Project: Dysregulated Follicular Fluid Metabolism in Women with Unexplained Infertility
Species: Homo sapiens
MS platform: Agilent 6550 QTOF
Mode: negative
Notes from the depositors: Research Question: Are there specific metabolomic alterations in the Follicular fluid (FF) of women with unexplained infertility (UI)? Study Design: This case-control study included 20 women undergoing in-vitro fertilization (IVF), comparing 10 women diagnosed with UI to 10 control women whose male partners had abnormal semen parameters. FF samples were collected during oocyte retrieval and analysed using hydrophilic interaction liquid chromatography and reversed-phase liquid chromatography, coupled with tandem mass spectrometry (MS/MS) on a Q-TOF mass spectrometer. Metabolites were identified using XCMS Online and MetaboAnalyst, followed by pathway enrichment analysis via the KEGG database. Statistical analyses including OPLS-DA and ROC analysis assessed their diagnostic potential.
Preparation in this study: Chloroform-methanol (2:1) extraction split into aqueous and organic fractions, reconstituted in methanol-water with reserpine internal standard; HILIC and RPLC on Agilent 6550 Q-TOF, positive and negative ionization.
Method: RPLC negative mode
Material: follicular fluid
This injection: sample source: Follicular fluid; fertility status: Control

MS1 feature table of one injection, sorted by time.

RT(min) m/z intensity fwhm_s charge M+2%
11.41 897.558 1.7e3 18 - -
11.48 699.659 6.3e3 22 - -
11.48 869.629 5.8e3 18 - -
11.48 875.550 2.5e3 39 - -
11.48 493.379 1.7e3 28 - -
11.48 707.491 1.6e3 22 - -
11.55 899.552 4.5e3 32 1 -
11.65 786.546 6.0e3 33 1 -
11.65 942.787 5.4e3 16 - -
11.65 918.784 4.9e3 20 1 -
11.65 769.531 4.1e3 32 - -
11.72 814.577 5.2e3 37 1 -
11.72 745.533 4.5e3 31 - -
11.72 932.802 3.1e3 20 - -
11.72 921.798 2.5e3 20 - -
11.81 788.560 6.6e3 28 1 -
11.81 868.545 5.7e3 57 - -
11.81 253.076 2.4e3 88 - -
11.88 870.553 7.2e3 37 - -
11.88 790.578 6.3e3 27 - -
11.88 218.983 1.3e3 40 - -
11.88 666.039 1.1e3 40 - -
11.96 882.599 7.1e3 32 1 52
11.96 872.564 6.1e3 37 1 36
11.96 791.572 5.6e3 55 - -
11.96 762.546 2.0e3 31 - -
11.96 300.984 1.5e3 22 - -
11.96 586.996 1.4e3 28 - -
11.96 178.988 1.3e3 32 - -
12.01 765.553 7.6e3 46 - -
12.01 801.593 5.3e3 51 - -
12.01 816.591 5.1e3 18 - -
12.01 868.624 4.0e3 30 1 -
12.01 766.544 3.6e3 35 - -
12.01 764.562 3.3e3 17 - -
12.01 767.549 3.3e3 40 - -
12.01 827.611 3.2e3 26 - -
12.01 782.551 2.4e3 42 - -
12.01 754.537 2.1e3 31 - -
12.01 898.568 1.3e3 42 - -
12.01 232.979 1.3e3 38 - -
12.01 424.990 1.3e3 41 - -
12.01 508.998 1.2e3 36 - -
12.11 920.656 3.4e3 31 1 -
12.11 894.639 3.3e3 26 - -
12.11 976.723 3.2e3 18 1 -
12.11 958.708 2.8e3 26 1 -
12.11 908.606 1.7e3 22 - -
12.11 368.990 1.6e3 35 - -
12.11 292.982 1.6e3 78 - -
12.11 282.984 1.4e3 54 - -
12.11 376.986 1.3e3 67 - -
12.11 458.991 1.3e3 39 - -
12.11 278.983 1.3e3 31 - -
12.11 296.991 1.3e3 50 - -
12.17 853.621 6.0e3 44 - -
12.17 922.671 5.0e3 35 1 39
12.17 910.622 3.0e3 55 - -
12.17 978.734 2.8e3 30 1 -
12.17 870.635 2.1e3 18 - -
12.17 897.643 1.7e3 17 - -
12.17 952.720 1.6e3 23 - -
12.17 314.984 1.4e3 59 - -
12.17 654.999 1.4e3 32 - -
12.17 674.254 1.3e3 35 - -
12.17 643.000 1.2e3 22 - -
12.17 690.998 1.2e3 26 - -
12.25 912.636 4.8e3 35 1 59
12.25 974.738 3.3e3 36 1 -
12.25 886.626 3.3e3 32 1 66
12.25 896.653 3.1e3 35 - -
12.25 980.749 2.2e3 30 - -
12.25 463.332 2.2e3 68 - -
12.25 386.986 1.6e3 39 - -
12.25 488.990 1.5e3 50 - -
12.25 565.323 1.4e3 27 - -
12.25 534.998 1.3e3 26 - -
12.25 590.997 1.1e3 26 - -
12.32 769.604 6.5e3 49 1 -
12.32 898.659 1.9e3 18 - -
12.32 749.522 1.6e3 46 - -
12.32 431.306 1.3e3 22 - -
12.39 743.590 4.0e3 46 - -
12.39 493.378 3.0e3 55 - -
12.46 404.988 1.5e3 64 - -
12.46 597.488 1.4e3 27 - -
12.46 500.995 1.4e3 44 - -
12.46 485.285 1.4e3 40 - -
12.46 711.008 1.3e3 23 - -
12.55 783.621 2.9e3 55 1 -
12.55 465.347 2.3e3 100 - -
12.55 877.559 1.5e3 22 - -
12.55 757.605 1.4e3 18 - -
12.62 871.662 3.3e3 45 1 -
12.70 627.546 4.0e3 270 1 42
12.70 483.277 2.6e3 64 - -
12.70 460.996 1.7e3 55 - -
12.78 915.615 3.9e3 72 1 -
12.78 925.645 3.6e3 57 1 -
12.78 993.786 2.5e3 52 1 -
